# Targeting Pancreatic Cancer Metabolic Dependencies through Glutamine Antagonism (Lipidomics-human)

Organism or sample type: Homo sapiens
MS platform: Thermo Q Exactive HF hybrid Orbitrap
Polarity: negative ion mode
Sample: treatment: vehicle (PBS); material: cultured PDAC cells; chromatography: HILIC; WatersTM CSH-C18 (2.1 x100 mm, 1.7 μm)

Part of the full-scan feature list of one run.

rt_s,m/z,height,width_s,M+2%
107,121.485,2.7e4,11,-
107,77.773,2.6e4,12,-
107,170.996,2.6e4,33,-
107,160.050,2.4e4,30,-
107,162.078,2.4e4,31,-
107,77.728,2.2e4,13,-
107,196.062,2.0e4,17,-
108,106.059,1.1e5,11,-
111,162.959,8.0e4,20,-
111,146.965,3.3e4,23,-
112,107.933,3.2e4,24,-
112,146.964,3.1e4,49,-
112,91.037,2.5e4,15,-
114,114.935,7.3e4,16,-
114,188.938,4.6e4,37,-
114,77.762,2.6e4,7,-
114,77.740,2.4e4,9,-
114,121.509,2.2e4,5,-
114,121.464,1.9e4,7,-
115,156.942,8.3e4,66,-
116,106.020,1.1e5,9,-
116,94.962,3.3e4,11,-
116,162.066,3.3e4,15,-
116,77.762,1.9e4,7,-
116,134.046,1.9e4,15,-
119,138.066,2.2e4,11,-
120,144.056,4.0e4,11,-
120,121.463,2.4e4,9,-
122,106.060,8.7e4,9,-
123,94.996,3.3e4,9,-
123,128.034,2.4e4,19,-
126,162.959,9.1e4,11,-
126,122.966,4.4e4,46,-
126,154.947,3.5e4,22,-
126,180.957,2.3e4,20,-
127,156.942,8.3e4,9,-
127,135.970,3.9e4,40,-
127,188.938,3.5e4,13,-
127,121.502,2.4e4,4,-
127,165.076,2.2e4,64,-
